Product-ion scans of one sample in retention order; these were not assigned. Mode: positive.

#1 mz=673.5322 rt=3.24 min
329.2423 100
673.5316 87
367.2818 15
389.2699 7
613.5008 5

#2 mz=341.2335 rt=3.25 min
323.2258 100
265.0680 4
309.2741 3
209.0763 2
301.1569 2
228.0907 2
341.2337 2

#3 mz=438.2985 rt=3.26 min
421.2714 100
169.0250 70
438.2972 31
112.9990 10
397.2843 5
155.1169 4
378.1315 3
421.3611 3
393.2899 2
172.1449 2
173.0462 2

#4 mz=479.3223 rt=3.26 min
479.3283 100
88.1127 26
59.0637 18
309.2161 7
419.2305 7
89.1151 6
443.2224 2
391.2878 2
391.2726 2
461.1710 2
149.0232 1
443.2551 1
441.2219 1
419.2145 1
173.0760 1
309.2035 1
413.2557 1
383.2415 1
367.1588 1
323.2185 1
441.1976 1

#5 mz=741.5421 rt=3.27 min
413.2653 100
397.2928 86
414.2760 72
350.3066 23
681.5181 22
681.5333 22
724.5052 18
659.3022 15
739.1266 11
681.5598 10
667.3837 10
626.5350 10
339.2826 10
682.4260 7
681.4014 7
397.1587 5
351.2992 5
285.1630 4
323.2167 4

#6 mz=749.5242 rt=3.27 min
749.5213 100
689.4981 98
629.4797 49
465.2485 27
615.4623 11
405.2285 8
634.5731 5
367.2805 4
707.4954 4
391.2124 3
443.2383 3
689.4357 3
405.2951 2
437.2705 2
437.2490 2

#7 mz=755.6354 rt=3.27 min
695.5063 100
411.2530 90
755.6415 70
329.2425 19
471.2655 18
711.5286 17
365.1212 12
365.1397 12
335.1616 10
59.0617 8
667.5204 7
365.1980 5
695.3265 4
367.2819 3

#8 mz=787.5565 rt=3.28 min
443.2639 100
727.4581 51
727.5378 38
503.1905 29
309.2127 28
184.0686 22
397.3130 17
667.5297 13
667.4982 13
397.2919 13
727.5587 8
397.1812 6
635.5051 5
383.2374 4
401.2598 4

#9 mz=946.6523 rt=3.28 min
602.3538 100
601.3795 5
886.5187 4
826.4233 3
367.2836 3

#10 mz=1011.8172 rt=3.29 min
1011.8159 100
667.5198 68
951.7170 13
951.6873 8
727.5444 8
728.4578 6
727.4573 5
309.2235 5
727.4883 4
727.5188 4
727.4446 4
733.4910 3
727.5705 1

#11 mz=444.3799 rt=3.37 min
444.3791 100
59.0625 24
324.2287 10
427.3730 7
323.2267 4
185.1174 3
384.2485 2
310.2132 2
427.3167 2
409.3613 2
399.2462 1
409.2959 1
349.2952 1
409.3421 1
377.3404 1
315.2420 1
395.3360 1
88.1125 1
384.2851 1
301.1431 1
399.3234 1
139.1095 1

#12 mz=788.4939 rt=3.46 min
788.4985 100
603.5335 18
184.0724 6
59.0628 2
397.2891 1
398.3015 1
786.1069 1

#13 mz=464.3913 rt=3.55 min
74.0975 100
429.3712 55
165.0906 52
423.3218 25
429.0860 24
341.0201 17
447.1002 11
124.9981 5
446.2985 5
292.3027 5
147.0662 4
447.1263 4
184.0696 4
310.3088 3
310.3262 3
447.2894 3
223.0609 2
343.0103 2
102.1268 2

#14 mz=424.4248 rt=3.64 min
424.4258 100
381.3836 19
70.0667 8
239.1485 8
336.3235 8
338.3427 7
367.3683 5
323.2202 4
407.3378 4
89.0610 1
98.0993 1
89.1076 1
379.2974 1
237.1485 1
133.0848 1
88.1142 1
338.3210 1
407.3506 1

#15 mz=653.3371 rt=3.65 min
369.1810 100
636.3279 67
597.2126 44
447.1694 29
580.2686 17
541.1683 13
621.3080 10
597.2681 9
413.2611 6
181.0275 6
580.2438 6
524.1984 4
579.2704 4
651.2638 3
375.3177 3
262.9896 3
409.0753 3
635.3074 2
597.3121 2
593.1196 2

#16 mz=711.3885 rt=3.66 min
711.3843 100
413.2636 11
59.0631 7
653.2866 6
414.2604 4
653.3420 4
414.2752 4
369.1825 3
219.1746 3
613.5605 3
583.1184 3
651.3054 2
651.3724 2
321.2381 2
653.3637 1
119.0869 1

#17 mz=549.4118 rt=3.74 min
549.4149 100
489.2495 76
317.1030 27
532.2735 20
540.8972 14
377.1251 6
204.9813 6
490.2655 5
540.9297 4
335.1230 3
271.1165 3
119.0865 3
489.2986 2
341.3416 2
273.1075 2
177.1089 2
490.2388 2
120.0874 2
89.0590 2
423.3327 2
133.0650 2
507.2686 2

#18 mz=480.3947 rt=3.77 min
480.3951 100
88.1123 60
339.2856 32
89.1156 21
439.3229 21
167.9934 14
90.1196 6
462.2393 3
355.0670 3
463.3470 3
420.2443 3
463.4125 3
462.2235 2
281.0485 2
445.3392 2
149.0237 2
462.2652 2
462.2921 2
90.0927 2
419.2568 2
376.1350 2
371.0989 2

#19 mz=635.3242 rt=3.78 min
635.3246 100
579.2620 21
523.1963 13
467.1427 5
361.0988 5
219.1714 4
618.4362 2
279.1197 2
271.2071 2
163.1131 2
223.0545 1
241.1951 1
305.0205 1
297.1304 1
203.1418 1
575.3486 1
243.1793 1
515.2739 1
215.1398 1
467.1677 1
575.2047 1

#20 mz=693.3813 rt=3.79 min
414.2678 100
415.2696 77
578.5208 60
413.2665 48
302.1445 32
301.1382 26
303.1469 13
59.0626 4
676.4927 3

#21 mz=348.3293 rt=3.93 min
348.3292 100
331.2891 20
313.2691 17
330.9990 14
239.2397 9
113.0587 6
331.1797 6
98.9844 5
313.3001 5
313.1827 4
331.2784 4
69.0684 4
331.1371 4
123.1133 3
313.2115 3
112.0728 3
182.1465 2
331.0267 2
281.2457 2
137.0975 1
312.2929 1
250.2158 1

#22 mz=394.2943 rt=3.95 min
394.2956 100
150.0269 47
151.0282 44
149.0232 36
152.0265 18
263.1580 12
168.0388 12
113.1316 10
377.3371 9
116.1469 8
281.1633 8
58.0722 7
169.0392 7
282.1700 7
123.0374 6
71.0873 5
221.0034 5
195.1168 3
167.0311 3
152.0478 3
280.1603 3
262.1484 3

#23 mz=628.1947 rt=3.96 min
371.0999 100
355.0685 83
628.1891 81
445.1196 28
223.0637 22
281.0517 19
266.9977 18
341.0156 17
593.1725 16
429.0837 11
611.1616 7
207.0311 7
297.0801 6
429.1076 5
389.1049 5
73.0486 3
149.0462 2
297.0936 2
268.9829 2

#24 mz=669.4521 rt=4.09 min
219.1737 100
413.2672 42
609.3290 40
59.0634 38
596.3612 29
596.3830 22
279.0907 21
391.3128 13
279.1415 12
279.1783 12
609.2370 11
587.4016 10
652.3833 8
119.0833 8
580.5103 8
279.1948 7
475.1061 7
391.3383 7
652.3572 5
279.1205 5
416.2157 4

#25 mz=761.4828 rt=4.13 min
761.4847 100
219.1740 62
744.4587 9
688.3949 3
179.1058 3
184.0724 2
632.3320 1

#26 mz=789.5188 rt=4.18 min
789.5248 100
604.5365 26
184.0726 12
603.5495 3
185.0767 2
398.2940 2
729.2874 2
787.0105 2
603.5213 2
729.3259 1
727.2778 1
59.0611 1
59.0679 1
397.3135 1
219.1780 1
398.9087 1

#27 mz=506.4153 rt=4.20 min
88.1131 100
116.1437 34
489.3267 22
471.2296 16
453.2585 11
433.1644 10
489.2025 10
471.3368 8
116.1046 8
393.2799 7
321.0262 7
115.1253 7
311.2893 7
471.3169 5
392.2687 5
377.0995 5
149.0200 5
116.1217 4
115.0878 4
59.0635 3
489.2767 3

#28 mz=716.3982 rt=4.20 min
716.4001 100
699.3788 81
565.3006 32
601.5168 19
431.2247 14
563.2819 12
119.0854 11
285.1675 5
539.2797 4
397.2110 4
271.1341 3
233.0983 2
411.1893 2
575.5067 2
411.2133 2
329.1209 2

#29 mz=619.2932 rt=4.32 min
619.2930 100
589.2864 15
559.2476 2
563.2190 2
117.0092 2
507.1646 2
473.2756 2
560.3105 2
533.2266 1
361.1552 1
602.4748 1
563.2363 1
533.2026 1
563.2607 1
533.2455 1

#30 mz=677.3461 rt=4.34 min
677.3431 100
59.0620 10
619.3928 4
579.5332 4
399.2948 3
617.1769 2
633.1728 2
101.1042 1
174.1270 1

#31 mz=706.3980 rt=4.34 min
706.4016 100
184.0718 82
88.1137 24
591.5459 15
521.2916 15
646.1681 10
565.4713 9
675.3284 8
413.2697 6
688.4804 6
645.1836 6
315.1517 5
543.3279 5
301.1449 5
428.2996 5
428.4135 5
698.3499 4
302.1456 4
316.2752 3
565.4965 2
59.0623 2
525.9116 2

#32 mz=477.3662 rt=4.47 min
477.3719 100
417.1591 73
335.1781 30
59.0624 20
361.0960 19
279.1144 14
271.2058 11
223.0525 8
305.0340 7
460.2832 5
215.1419 4
435.1746 2
213.1632 2
243.1753 2
391.2740 2

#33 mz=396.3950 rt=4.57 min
396.3911 100
59.0623 80
118.1212 4
379.3430 3
338.3389 3
295.1979 2
351.3556 2
118.0829 2

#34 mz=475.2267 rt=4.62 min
419.1636 100
475.2265 82
418.1592 35
417.1592 13
363.1026 7
147.0202 5
335.1746 4
361.0937 4
362.0999 3
148.0240 3
307.0386 3
229.0024 2
305.0375 2
306.0365 2
165.0315 2

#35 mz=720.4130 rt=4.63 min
720.4144 100
605.5481 10
100.1122 5
621.3059 4
184.0713 2
441.3119 1
579.5165 1
301.1360 1
442.2857 1
442.3193 1

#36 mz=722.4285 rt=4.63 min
722.4268 100
621.3072 32
102.1277 22
509.1823 2
565.2428 2
101.1069 1

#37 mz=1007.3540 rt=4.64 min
1007.3555 100
895.2334 22
951.2950 15
479.0891 2
387.2023 1

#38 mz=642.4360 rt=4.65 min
625.3183 100
625.4065 81
642.4371 58
505.3495 33
385.2934 17
119.0856 13
487.3417 11
513.1947 10
569.2650 7
239.2365 7
512.2009 7
624.3188 6
568.2570 6
512.1821 4
367.2755 3
111.0463 2

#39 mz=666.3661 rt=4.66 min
621.3087 100
666.3658 94
509.1846 11
565.2456 10
453.1199 3
335.1762 3
433.1528 2

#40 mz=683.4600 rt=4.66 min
623.3149 100
622.3120 18
567.2536 15
683.4597 14
511.1895 13
510.1890 9
566.2525 6
621.3134 3
509.1808 3
454.1288 2
336.1798 2

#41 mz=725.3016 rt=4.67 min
643.2905 100
725.2912 63
684.2313 12
624.3175 4
623.3152 3

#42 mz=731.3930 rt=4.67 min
731.3890 100
111.0912 43
184.0726 3
340.2896 1

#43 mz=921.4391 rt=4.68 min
643.2906 100
921.4412 73
301.1409 17

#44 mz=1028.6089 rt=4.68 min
621.3084 100
638.3362 42
1028.6083 23
565.2473 8
509.1796 4
391.2825 2

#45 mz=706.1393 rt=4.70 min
646.3152 100
184.0739 61
86.0701 36
433.0891 28
356.0614 26
357.0639 19
621.3231 19
86.0987 17
431.0796 16
644.2902 15
358.0750 14
448.1108 13
373.1159 12
622.3385 11
373.0936 10
447.1179 10
371.1006 9
357.0784 6
344.0153 6
283.0459 5
449.1317 3
266.9990 2

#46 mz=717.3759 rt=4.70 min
717.3779 100
97.0758 32
184.0730 17
602.5188 8
622.3209 4
659.2872 3
659.2407 2
700.4891 2
621.3105 2
643.2785 2
621.3274 1
699.5200 1
602.4583 1
96.9208 1
659.2653 1

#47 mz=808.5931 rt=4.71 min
808.5847 100
773.5574 53
371.2578 27
389.2687 21
353.2474 20
629.5144 11
644.2972 8
791.2786 8
791.5750 6
335.2399 5
184.0746 3
621.3159 3
623.4858 3
533.3135 2
271.2040 2
791.2408 2
325.2558 2
643.2811 2
253.2092 2
623.5085 2
734.2526 1
515.3045 1

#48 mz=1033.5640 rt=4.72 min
1033.5702 100
643.2916 71
413.2656 37

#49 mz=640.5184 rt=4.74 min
623.3151 100
567.2539 29
511.1913 25
510.1888 16
566.2512 9
455.1286 7
622.3130 7
454.1267 5
336.1812 5
337.1844 4
280.1182 4
509.1848 3
279.1151 3
223.0519 3
335.1773 3
272.2097 3
224.0557 3
273.2130 2
271.2057 2
621.3274 2
281.1217 2

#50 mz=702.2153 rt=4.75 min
702.2137 100
644.2933 50
355.0692 44
371.1018 44
445.1197 34
429.0871 32
643.2912 22
341.0172 20
281.0511 12
223.0622 11
667.1752 10
266.9981 8
297.0846 7
207.0319 3
519.1391 3
315.0912 2
685.1796 2
685.2067 1
463.1379 1
149.0434 1
651.1491 1
419.2573 1

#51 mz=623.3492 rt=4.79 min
511.1917 100
567.2537 88
510.1878 54
566.2490 24
455.1288 22
454.1265 17
336.1803 13
223.0515 12
280.1174 11
337.1837 10
224.0548 10
279.1150 10
272.2091 8
335.1761 8
509.1847 8
281.1212 7
271.2049 6
273.2121 5
435.1602 5
434.1574 5
453.1229 5
621.3342 4

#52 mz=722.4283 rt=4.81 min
722.4277 100
621.3104 27
102.1284 21
509.1848 1
565.2489 1
101.1073 1

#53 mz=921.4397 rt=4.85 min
643.2905 100
921.4449 92
301.1410 17

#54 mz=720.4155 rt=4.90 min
720.4145 100
605.5534 32
442.3025 10
441.2982 9
100.1139 7
621.3149 4
184.0748 3
301.1418 2
302.1419 2
466.3521 1
313.1383 1
622.4880 1
703.5139 1
391.2743 1
621.2883 1
102.1251 1
301.1662 1
99.0925 1
302.1530 1

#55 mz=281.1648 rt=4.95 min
151.0279 100
150.0264 87
149.0226 53
281.1669 24
207.0901 23
206.0895 7
205.0871 5
123.0322 4
121.0267 4
122.0300 3

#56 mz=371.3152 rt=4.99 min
268.9775 100
354.3671 76
129.0551 51
59.0639 43
268.2781 28
164.9513 24
353.3362 22
111.0466 17
71.0822 17
354.3324 16
159.0793 14
101.0573 14
166.9528 11
129.0676 7
308.9723 5
57.0710 4

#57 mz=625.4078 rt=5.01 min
105.0681 100
215.0972 37
519.3336 34
439.3545 21
119.0523 16
119.0816 16
133.0624 11
123.1150 6

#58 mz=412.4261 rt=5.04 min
412.4282 100
395.4016 21
59.0624 20
395.3762 14
338.3368 7
351.9780 3
119.0887 2
395.4260 2
169.1064 2
354.3745 2
345.3093 2
116.1110 1
301.1531 1

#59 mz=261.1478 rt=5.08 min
98.9737 100
159.0287 59
220.0506 40
99.9852 36
160.0412 25
201.0605 25
244.1187 21
173.1224 12
123.0795 10

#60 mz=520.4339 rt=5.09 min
520.4305 100
88.1135 78
102.1298 13
414.2567 11
503.3288 11
502.3730 11
443.2649 10
240.2403 10
503.2924 8
502.3366 8
265.1597 8
386.2987 7
447.2707 5
391.2174 5
239.2351 4
130.1574 3
174.1217 2

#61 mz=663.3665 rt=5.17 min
663.3591 100
59.0625 16
548.4752 5
607.3936 3
301.1448 2
211.1373 2
646.4728 1
538.2712 1

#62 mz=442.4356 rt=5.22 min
442.4337 100
59.0626 50
425.3083 3
425.3412 3
384.3136 3
88.1143 3
425.4212 2
407.2531 2
102.0939 2
425.3936 1

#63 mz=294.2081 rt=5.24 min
161.0936 100
221.1131 77
277.1771 75
203.1042 39
157.0513 20
277.1497 19
277.2272 19
203.0899 15
259.1195 11
259.1626 11
234.0260 11
180.1029 9
157.0982 9
146.0724 8
131.0894 8
277.1262 8
113.9463 7
238.1104 7
238.1464 4
235.1739 4
151.0560 3
101.0567 2

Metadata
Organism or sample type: Mus musculus
Time: 16 weeks of age
Material: sciatic nerve
Strain: C57BL/6
Treatment: high-fat diet
Study: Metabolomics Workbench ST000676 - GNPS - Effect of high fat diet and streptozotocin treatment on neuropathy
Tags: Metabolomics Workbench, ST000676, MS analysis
